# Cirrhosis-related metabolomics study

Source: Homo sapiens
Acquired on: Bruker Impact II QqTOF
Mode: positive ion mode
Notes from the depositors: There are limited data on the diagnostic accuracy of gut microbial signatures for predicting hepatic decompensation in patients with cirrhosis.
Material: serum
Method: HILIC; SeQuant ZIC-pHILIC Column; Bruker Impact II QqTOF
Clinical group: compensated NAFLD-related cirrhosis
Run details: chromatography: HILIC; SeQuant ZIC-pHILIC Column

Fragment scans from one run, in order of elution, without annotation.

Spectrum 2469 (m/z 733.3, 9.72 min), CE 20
184.1 : 78 | 733.3 : 100

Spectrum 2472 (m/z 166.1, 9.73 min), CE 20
74.0 : 100 | 75.0 : 19 | 95.1 : 41 | 97.1 : 19 | 102.1 : 28

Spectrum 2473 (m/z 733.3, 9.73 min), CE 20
184.1 : 39 | 733.3 : 100

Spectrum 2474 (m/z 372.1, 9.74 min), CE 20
192.1 : 100 | 282.1 : 27 | 370.4 : 48

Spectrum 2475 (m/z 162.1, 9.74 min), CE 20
70.1 : 7 | 85.0 : 24 | 98.1 : 6 | 102.1 : 16 | 103.0 : 51 | 162.1 : 100

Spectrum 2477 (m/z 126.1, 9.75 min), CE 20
66.0 : 4 | 69.0 : 4 | 81.0 : 5 | 83.1 : 100 | 126.1 : 10

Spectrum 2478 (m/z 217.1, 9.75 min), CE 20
85.0 : 100 | 217.1 : 63

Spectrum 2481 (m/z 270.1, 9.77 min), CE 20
90.1 : 100 | 91.1 : 3

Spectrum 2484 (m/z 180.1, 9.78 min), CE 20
69.0 : 29 | 73.0 : 19 | 85.0 : 100 | 90.1 : 15 | 91.0 : 22 | 91.1 : 20
97.0 : 25 | 117.1 : 15 | 119.1 : 15 | 127.0 : 15 | 136.1 : 26 | 145.1 : 15

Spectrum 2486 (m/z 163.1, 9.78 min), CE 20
70.1 : 21 | 74.0 : 100 | 85.0 : 29 | 98.1 : 12 | 102.1 : 21 | 102.1 : 24
103.0 : 53 | 163.1 : 15

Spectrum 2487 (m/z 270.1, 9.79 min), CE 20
90.1 : 100 | 91.1 : 4

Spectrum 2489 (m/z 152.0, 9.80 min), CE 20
88.0 : 100

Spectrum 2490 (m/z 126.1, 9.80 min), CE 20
69.0 : 13 | 81.0 : 9 | 83.1 : 100 | 126.1 : 31

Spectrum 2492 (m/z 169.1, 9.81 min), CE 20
74.0 : 100

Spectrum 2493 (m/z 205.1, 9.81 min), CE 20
85.0 : 100 | 95.1 : 69 | 118.1 : 20 | 123.1 : 98 | 151.1 : 33 | 188.1 : 16

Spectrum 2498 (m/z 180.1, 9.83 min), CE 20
69.0 : 37 | 73.0 : 12 | 85.0 : 100 | 87.0 : 19 | 90.1 : 53 | 91.0 : 11
97.0 : 25 | 99.0 : 13 | 117.1 : 25 | 127.0 : 20 | 136.1 : 17 | 145.1 : 25

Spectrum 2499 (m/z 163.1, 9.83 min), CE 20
69.0 : 30 | 74.0 : 100 | 75.0 : 14 | 85.0 : 41 | 102.1 : 22 | 102.1 : 22
103.0 : 43

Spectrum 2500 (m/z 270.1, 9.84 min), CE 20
90.1 : 100 | 91.1 : 3

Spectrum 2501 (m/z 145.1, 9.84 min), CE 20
69.0 : 65 | 81.0 : 27 | 85.0 : 100 | 87.0 : 20 | 97.0 : 65

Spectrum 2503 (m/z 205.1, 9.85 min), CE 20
81.1 : 39 | 85.0 : 87 | 95.1 : 56 | 123.1 : 100 | 146.1 : 25 | 151.1 : 40
169.1 : 23

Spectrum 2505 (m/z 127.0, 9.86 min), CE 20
69.0 : 35 | 81.0 : 41 | 83.1 : 100

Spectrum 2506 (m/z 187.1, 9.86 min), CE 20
84.1 : 100 | 130.1 : 29

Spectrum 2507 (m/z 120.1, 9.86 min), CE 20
103.0 : 100

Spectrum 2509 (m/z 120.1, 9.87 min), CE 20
74.1 : 100 | 103.0 : 80 | 118.1 : 66

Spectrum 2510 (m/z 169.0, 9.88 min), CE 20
70.0 : 30 | 95.1 : 20 | 96.0 : 41 | 141.0 : 39 | 152.0 : 28 | 169.0 : 100

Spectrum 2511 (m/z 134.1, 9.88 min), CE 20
68.1 : 25 | 70.1 : 100 | 71.1 : 78 | 86.1 : 47 | 88.1 : 31 | 90.1 : 33
132.1 : 26

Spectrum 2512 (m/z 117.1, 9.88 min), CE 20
70.1 : 100 | 72.1 : 54 | 74.1 : 46

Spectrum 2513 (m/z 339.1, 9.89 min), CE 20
84.0 : 22 | 85.0 : 21 | 102.1 : 61 | 169.0 : 100 | 177.1 : 92 | 201.1 : 24
219.1 : 70 | 339.1 : 20

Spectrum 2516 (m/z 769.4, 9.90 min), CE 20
768.9 : 100 | 769.4 : 89

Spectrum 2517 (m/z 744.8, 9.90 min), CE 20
744.3 : 100 | 744.8 : 83
